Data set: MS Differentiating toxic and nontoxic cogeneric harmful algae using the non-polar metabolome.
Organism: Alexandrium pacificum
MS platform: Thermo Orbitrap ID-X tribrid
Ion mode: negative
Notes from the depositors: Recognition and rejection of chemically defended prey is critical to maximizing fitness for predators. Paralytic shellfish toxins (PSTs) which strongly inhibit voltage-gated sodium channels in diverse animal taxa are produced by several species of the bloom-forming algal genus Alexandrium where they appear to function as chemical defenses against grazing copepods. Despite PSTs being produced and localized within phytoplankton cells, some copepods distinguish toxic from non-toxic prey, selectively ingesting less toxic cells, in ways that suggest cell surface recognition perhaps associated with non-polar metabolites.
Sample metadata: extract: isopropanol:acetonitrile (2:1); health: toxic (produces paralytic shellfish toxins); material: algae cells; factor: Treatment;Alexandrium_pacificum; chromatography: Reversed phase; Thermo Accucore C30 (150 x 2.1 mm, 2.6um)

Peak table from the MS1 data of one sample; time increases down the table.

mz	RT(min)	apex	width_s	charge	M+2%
877.608	6.52	3.4e5	5	1	-
921.704	6.52	3.2e5	5	1	-
947.720	6.52	2.8e5	4	1	-
1084.729	6.52	2.2e5	4	1	-
989.487	6.52	1.6e5	3	-	-
1481.893	6.52	1.1e5	3	-	-
994.707	6.52	1.1e5	17	-	-
1013.686	6.52	1.0e5	11	1	-
937.699	6.52	1.0e5	5	-	-
675.666	6.53	6.4e5	4	1	17
907.602	6.53	2.9e5	4	1	-
885.683	6.53	2.6e5	3	1	-
911.698	6.53	1.8e5	4	1	-
960.641	6.53	1.5e5	3	-	-
708.547	6.53	1.3e5	3	-	-
769.580	6.53	1.2e5	6	1	-
961.638	6.54	6.5e5	3	1	22
345.104	6.54	3.3e5	12	-	-
733.543	6.54	3.1e5	3	1	-
835.590	6.54	2.4e5	3	1	-
523.002	6.54	1.0e5	5	-	-
1395.348	6.55	5.7e5	3	1	-
299.099	6.55	5.5e5	12	-	-
667.879	6.55	3.0e5	4	1	-
719.532	6.55	2.2e5	4	-	-
1099.713	6.55	2.2e5	3	1	-
1005.741	6.55	1.8e5	4	1	-
1349.819	6.55	1.3e5	3	1	-
1358.747	6.56	4.6e5	6	1	33
757.693	6.56	2.4e5	4	1	-
876.380	6.56	2.2e5	3	1	-
1423.870	6.56	1.5e5	3	1	-
803.750	6.56	1.2e5	7	-	-
231.932	6.57	1.6e5	11	-	-
751.610	6.57	1.2e5	4	-	-
961.714	6.57	9.8e4	4	1	91
479.091	6.57	9.7e4	12	-	-
668.380	6.58	1.8e5	4	-	-
605.551	6.58	1.4e5	4	1	-
847.631	6.58	1.3e5	7	1	-
